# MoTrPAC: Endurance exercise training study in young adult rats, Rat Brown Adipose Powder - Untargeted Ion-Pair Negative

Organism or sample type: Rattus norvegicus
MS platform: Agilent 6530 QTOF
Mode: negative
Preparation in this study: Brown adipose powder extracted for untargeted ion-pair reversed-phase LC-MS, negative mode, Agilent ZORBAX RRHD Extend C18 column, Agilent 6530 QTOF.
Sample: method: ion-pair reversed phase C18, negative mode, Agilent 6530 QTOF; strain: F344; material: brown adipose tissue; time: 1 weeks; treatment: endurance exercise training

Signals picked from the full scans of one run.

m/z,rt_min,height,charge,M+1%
806.068,1.62,2.1e3,-,-
444.032,1.64,5.5e3,-,-
298.002,1.64,3.6e3,-,-
460.000,1.64,3.3e3,-,-
379.000,1.66,4.2e3,1,37
383.098,1.66,3.8e3,-,-
255.953,1.66,3.2e3,-,-
385.017,1.66,2.5e3,-,-
607.033,1.66,2.4e3,-,-
474.140,1.66,2.4e3,-,-
239.940,1.66,2.1e3,-,-
955.972,1.67,9.0e3,1,21
1051.948,1.67,8.5e3,1,29
319.983,1.67,8.1e3,-,-
337.956,1.67,2.8e3,-,-
419.960,1.67,2.8e3,-,-
1035.936,1.67,2.7e3,-,-
477.974,1.67,2.5e3,-,-
395.970,1.67,2.4e3,-,-
333.120,1.67,2.4e3,-,-
119.036,1.67,2.1e3,-,-
401.986,1.69,5.7e3,-,-
1062.019,1.69,4.8e3,-,-
1045.012,1.69,3.4e3,-,-
269.010,1.71,2.5e3,-,-
413.941,1.71,2.1e3,-,-
193.024,1.72,3.0e3,-,-
308.966,1.74,2.5e3,-,-
195.998,1.74,2.3e3,-,-
245.033,1.74,2.0e3,-,-
311.046,1.76,4.0e3,-,-
211.001,1.77,3.8e3,-,-
282.053,1.77,3.2e3,-,-
393.049,1.77,2.4e3,-,-
227.087,1.77,2.3e3,-,-
512.022,1.77,2.3e3,-,-
328.108,1.79,4.5e3,-,-
394.053,1.79,4.0e3,-,-
61.989,1.79,3.5e3,-,-
206.010,1.79,3.1e3,-,-
483.082,1.79,2.7e3,-,-
319.077,1.81,9.8e3,-,-
395.062,1.81,7.1e3,1,25
406.009,1.81,5.9e3,-,-
563.996,1.81,4.8e3,-,-
312.050,1.81,4.6e3,-,-
481.992,1.81,4.1e3,-,-
495.037,1.81,4.0e3,1,35
577.040,1.81,3.7e3,-,-
413.034,1.81,3.4e3,-,-
263.985,1.81,3.1e3,-,-
401.080,1.81,2.9e3,-,-
491.018,1.81,2.7e3,1,50
476.058,1.81,2.6e3,-,-
663.979,1.81,2.4e3,-,-
415.033,1.81,2.3e3,-,-
482.079,1.81,2.2e3,-,-
641.067,1.81,2.0e3,-,-
375.135,1.82,8.5e3,1,20
477.066,1.82,8.4e3,1,19
233.021,1.82,5.6e3,-,-
324.006,1.82,5.5e3,-,-
559.068,1.82,4.4e3,-,-
326.002,1.82,4.1e3,-,-
464.019,1.82,4.0e3,-,-
295.041,1.82,3.7e3,-,-
490.007,1.82,3.2e3,-,-
653.024,1.82,2.6e3,1,45
523.978,1.82,2.5e3,1,55
565.994,1.82,2.4e3,-,-
484.090,1.82,2.2e3,-,-
581.970,1.82,2.2e3,-,-
93.046,1.82,2.2e3,-,-
470.039,1.84,7.8e3,-,-
488.011,1.84,5.8e3,-,-
552.042,1.84,4.6e3,-,-
645.999,1.84,3.5e3,-,-
570.013,1.84,3.3e3,1,52
546.025,1.84,3.2e3,-,-
408.005,1.84,3.0e3,-,-
116.972,1.84,2.6e3,-,-
286.105,1.84,2.4e3,-,-
628.028,1.84,2.4e3,-,-
501.962,1.84,2.3e3,-,-
430.022,1.84,2.2e3,-,-
605.983,1.84,2.1e3,1,63
146.966,1.86,4.9e3,-,-
588.007,1.86,2.3e3,-,-
647.995,1.86,2.3e3,-,-
506.004,1.86,2.3e3,-,-
639.978,1.86,2.1e3,-,-
477.969,1.87,2.5e3,-,-
143.992,1.89,4.9e3,-,-
340.995,1.89,3.3e3,-,-
210.923,1.89,2.2e3,-,-
505.001,1.91,3.2e3,-,-
483.988,1.91,2.7e3,-,-
392.966,1.92,7.2e3,1,17
598.957,1.92,3.0e3,-,-
550.893,1.92,2.6e3,-,-
399.984,1.92,2.3e3,-,-
560.984,1.92,2.3e3,-,-
378.906,1.92,2.3e3,-,-
559.967,1.92,2.1e3,-,-
564.987,1.92,2.1e3,-,-
236.972,1.94,8.3e3,-,-
510.938,1.94,3.3e3,1,38
576.943,1.94,3.2e3,-,-
587.000,1.94,2.5e3,-,-
368.922,1.94,2.5e3,-,-
434.951,1.96,5.3e3,1,36
305.024,1.96,3.7e3,-,-
627.017,1.96,3.4e3,-,-
532.927,1.96,3.0e3,-,-
296.901,1.96,2.8e3,-,-
382.012,1.96,2.5e3,-,-
518.952,1.96,2.3e3,-,-
539.993,1.96,2.1e3,-,-
662.987,1.96,2.0e3,-,-
656.956,1.97,3.2e3,-,-
534.923,1.97,2.5e3,-,-
281.996,1.97,2.4e3,-,-
398.982,1.99,9.6e3,-,-
516.955,1.99,4.5e3,-,-
400.980,1.99,4.4e3,-,-
232.870,1.99,3.1e3,-,-
614.928,1.99,2.8e3,-,-
374.928,1.99,2.6e3,-,-
703.005,1.99,2.4e3,-,-
578.965,1.99,2.3e3,-,-
738.950,1.99,2.2e3,1,49
456.997,2.01,8.1e3,-,-
574.955,2.01,4.2e3,-,-
334.974,2.01,4.1e3,-,-
394.963,2.01,3.0e3,-,-
223.020,2.01,2.8e3,-,-
720.976,2.01,2.7e3,-,-
658.946,2.01,2.7e3,1,58
674.939,2.01,2.4e3,-,-
512.936,2.01,2.2e3,-,-
372.913,2.01,2.1e3,-,-
474.969,2.02,9.3e3,-,-
375.021,2.02,8.7e3,-,-
638.974,2.02,5.9e3,-,-
293.021,2.02,5.2e3,-,-
492.957,2.02,4.2e3,-,-
220.009,2.02,3.7e3,-,-
436.946,2.02,2.9e3,-,-
472.991,2.02,2.6e3,-,-
714.953,2.02,2.5e3,-,-
614.986,2.02,2.3e3,-,-
732.929,2.02,2.2e3,-,-
375.998,2.02,2.1e3,-,-
480.985,2.04,9.7e3,-,-
250.972,2.04,7.3e3,-,-
315.003,2.04,5.6e3,-,-
476.966,2.04,4.7e3,-,-
572.967,2.04,4.3e3,-,-
387.028,2.04,4.3e3,-,-
592.939,2.04,4.2e3,1,43
510.935,2.04,4.2e3,-,-
496.976,2.04,4.1e3,-,-
252.968,2.04,3.5e3,-,-
408.962,2.04,3.0e3,-,-
554.988,2.04,2.6e3,-,-
616.929,2.04,2.5e3,1,60
410.948,2.04,2.5e3,-,-
494.946,2.04,2.4e3,-,-
590.940,2.04,2.4e3,-,-
672.947,2.04,2.1e3,-,-
352.948,2.04,2.0e3,-,-
696.986,2.04,2.0e3,-,-
332.976,2.05,6.4e3,1,29
414.978,2.05,6.0e3,-,-
416.977,2.05,5.8e3,-,-
321.019,2.05,5.2e3,-,-
498.982,2.05,5.1e3,-,-
293.050,2.05,4.2e3,-,-
562.988,2.05,4.1e3,-,-
232.999,2.05,3.7e3,-,-
318.977,2.05,3.4e3,-,-
632.954,2.05,3.0e3,-,-
450.922,2.05,2.7e3,-,-
561.002,2.05,2.7e3,-,-
608.927,2.05,2.5e3,-,-
469.031,2.05,2.3e3,-,-
274.950,2.05,2.3e3,-,-
508.938,2.05,2.3e3,-,-
403.022,2.05,2.2e3,-,-
374.993,2.07,1.1e4,-,-
556.971,2.07,9.1e3,1,25
539.000,2.07,7.8e3,-,-
490.966,2.07,4.8e3,-,-
621.001,2.07,4.4e3,-,-
422.998,2.07,3.9e3,-,-
580.987,2.07,3.8e3,-,-
640.970,2.07,2.9e3,-,-
680.961,2.07,2.3e3,-,-
412.936,2.07,2.3e3,-,-
550.953,2.07,2.1e3,-,-
316.979,2.09,8.0e3,-,-
545.016,2.09,5.2e3,-,-
482.983,2.09,4.3e3,-,-
796.959,2.09,2.2e3,-,-
634.953,2.09,2.1e3,-,-
374.925,2.09,2.0e3,-,-
412.995,2.10,2.2e3,-,-
442.041,2.12,2.6e3,-,-
430.973,2.12,2.3e3,-,-
438.031,2.12,2.2e3,-,-
338.056,2.14,7.6e3,1,25
420.058,2.14,6.4e3,1,22
502.061,2.14,2.3e3,-,-
524.047,2.14,2.3e3,-,-
360.037,2.14,2.3e3,-,-
327.062,2.14,2.3e3,-,-
284.052,2.14,2.3e3,-,-
460.012,2.14,2.2e3,-,-
189.097,2.15,5.4e3,-,-
326.988,2.15,3.9e3,-,-
356.029,2.15,3.7e3,-,-
378.011,2.15,3.0e3,-,-
262.069,2.17,5.2e3,-,-
513.112,2.17,2.2e3,-,-
256.094,2.17,2.2e3,-,-
573.134,2.17,2.1e3,-,-
383.126,2.19,8.3e3,-,-
491.133,2.19,6.2e3,1,32
427.102,2.19,4.4e3,-,-
509.103,2.19,2.3e3,-,-
409.129,2.20,8.4e3,-,-
304.102,2.20,8.2e3,1,24
289.184,2.20,7.4e3,-,-
486.221,2.20,6.5e3,-,-
415.147,2.20,6.4e3,-,-
354.083,2.20,6.1e3,-,-
480.202,2.20,5.9e3,1,30
530.192,2.20,4.5e3,-,-
536.213,2.20,4.4e3,-,-
562.205,2.20,4.3e3,-,-
152.030,2.20,4.2e3,-,-
339.163,2.20,4.0e3,-,-
498.174,2.20,3.9e3,-,-
497.151,2.20,3.4e3,-,-
580.172,2.20,3.4e3,-,-
250.952,2.20,3.3e3,-,-
501.144,2.20,3.1e3,-,-
639.297,2.20,3.0e3,-,-
507.161,2.20,2.9e3,-,-
342.173,2.20,2.7e3,-,-
360.130,2.20,2.7e3,-,-
392.152,2.20,2.7e3,-,-
405.105,2.20,2.6e3,-,-
520.155,2.20,2.5e3,-,-
492.240,2.20,2.4e3,-,-
644.208,2.20,2.3e3,-,-
454.214,2.20,2.3e3,-,-
683.264,2.20,2.3e3,-,-
633.278,2.20,2.3e3,-,-
517.037,2.20,2.1e3,-,-
512.226,2.22,6.2e3,1,21
436.242,2.22,5.3e3,-,-
430.223,2.22,5.2e3,-,-
310.150,2.22,4.5e3,-,-
568.224,2.22,3.7e3,-,-
398.062,2.22,3.5e3,-,-
469.136,2.22,3.2e3,-,-
380.090,2.22,3.1e3,-,-
589.319,2.22,3.0e3,-,-
451.163,2.22,2.9e3,-,-
448.192,2.22,2.8e3,-,-
467.045,2.22,2.4e3,-,-
519.124,2.22,2.2e3,-,-
689.283,2.22,2.1e3,-,-
457.181,2.24,3.4e3,-,-
533.166,2.24,2.9e3,-,-
473.062,2.24,2.7e3,-,-
551.139,2.24,2.5e3,-,-
386.108,2.24,2.4e3,-,-
325.042,2.25,1.0e4,-,-
310.122,2.25,2.2e3,-,-
236.003,2.27,4.5e3,-,-
462.090,2.27,2.9e3,-,-
480.064,2.27,2.4e3,-,-
309.016,2.27,2.4e3,-,-
539.003,2.29,3.6e3,-,-
462.095,2.29,3.1e3,-,-
413.000,2.29,2.2e3,-,-
556.972,2.30,5.2e3,-,-
554.058,2.30,2.4e3,-,-
395.095,2.30,2.2e3,-,-
534.085,2.32,5.9e3,-,-
528.069,2.32,3.4e3,-,-
610.073,2.32,3.2e3,-,-
616.093,2.32,2.6e3,-,-
710.049,2.32,2.5e3,-,-
634.063,2.32,2.4e3,-,-
549.049,2.32,2.1e3,-,-
466.035,2.32,2.1e3,-,-
452.083,2.34,9.8e3,-,-
464.037,2.34,4.3e3,-,-
458.102,2.34,4.0e3,-,-
705.135,2.34,2.9e3,-,-
687.163,2.34,2.5e3,-,-
294.095,2.35,1.0e4,-,-
676.234,2.35,4.8e3,-,-
472.125,2.35,4.5e3,-,-
547.148,2.35,3.1e3,-,-
643.174,2.35,2.9e3,-,-
611.178,2.35,2.8e3,-,-
542.131,2.35,2.6e3,-,-
681.143,2.35,2.4e3,-,-
533.006,2.35,2.1e3,-,-
539.126,2.35,2.0e3,-,-
529.176,2.37,5.5e3,-,-
623.133,2.37,5.0e3,-,-
694.205,2.37,4.6e3,-,-
453.193,2.37,4.2e3,-,-
618.223,2.37,4.0e3,-,-
543.126,2.37,3.8e3,1,52
517.138,2.37,3.5e3,-,-
429.101,2.37,2.8e3,-,-
770.189,2.37,2.7e3,-,-
629.151,2.37,2.4e3,-,-
652.146,2.37,2.3e3,-,-
462.135,2.37,2.2e3,-,-
467.142,2.37,2.2e3,-,-
432.033,2.37,2.0e3,-,-
448.195,2.39,1.1e4,1,30
377.123,2.39,1.0e4,1,23
306.052,2.39,9.1e3,1,22
536.219,2.39,7.7e3,-,-
671.323,2.39,7.7e3,1,32
136.108,2.39,7.6e3,-,-
215.065,2.39,7.4e3,-,-
607.293,2.39,6.1e3,1,36
683.276,2.39,6.0e3,1,38
524.265,2.39,5.9e3,-,-
465.146,2.39,5.6e3,-,-
270.005,2.39,5.5e3,1,25
371.188,2.39,5.5e3,-,-
736.377,2.39,5.5e3,-,-
588.114,2.39,5.2e3,1,47
754.347,2.39,5.0e3,-,-
570.143,2.39,4.9e3,-,-
576.160,2.39,4.8e3,1,36
368.077,2.39,4.0e3,-,-
246.028,2.39,3.9e3,-,-
538.216,2.39,3.7e3,-,-
818.380,2.39,3.5e3,-,-
402.159,2.39,3.4e3,-,-
765.279,2.39,3.4e3,-,-
836.354,2.39,3.4e3,-,-
505.087,2.39,3.3e3,-,-
448.281,2.39,3.1e3,-,-
606.179,2.39,2.9e3,1,48
700.227,2.39,2.9e3,-,-
535.205,2.39,2.9e3,-,-
720.265,2.39,2.9e3,-,-
759.259,2.39,2.8e3,-,-
847.284,2.39,2.8e3,-,-
625.201,2.39,2.7e3,-,-
542.238,2.39,2.6e3,-,-
499.071,2.39,2.6e3,-,-
741.287,2.39,2.6e3,-,-
528.197,2.39,2.5e3,-,-
555.234,2.39,2.4e3,-,-
295.205,2.39,2.4e3,-,-
620.220,2.39,2.3e3,-,-
659.285,2.39,2.2e3,-,-
534.213,2.39,2.2e3,-,-
379.173,2.39,2.1e3,-,-
605.285,2.39,2.1e3,-,-
459.126,2.40,1.1e4,1,26
99.926,2.40,1.0e4,-,-
594.230,2.40,9.5e3,1,28
541.129,2.40,8.6e3,-,-
601.271,2.40,8.6e3,1,25
595.339,2.40,8.0e3,1,24
612.202,2.40,7.6e3,1,31
665.303,2.40,7.3e3,1,31
454.216,2.40,7.2e3,-,-
383.143,2.40,6.6e3,1,28
100.934,2.40,6.5e3,-,-
600.250,2.40,6.4e3,-,-
742.397,2.40,5.5e3,-,-
277.084,2.40,4.5e3,-,-
689.296,2.40,4.4e3,-,-
549.215,2.40,4.2e3,-,-
110.025,2.40,4.0e3,-,-
517.041,2.40,3.9e3,-,-
688.187,2.40,3.5e3,-,-
702.293,2.40,3.5e3,-,-
288.180,2.40,3.3e3,-,-
303.943,2.40,3.3e3,-,-
753.327,2.40,3.2e3,-,-
613.311,2.40,3.2e3,-,-
558.164,2.40,3.2e3,-,-
760.369,2.40,3.1e3,-,-
677.341,2.40,3.0e3,-,-
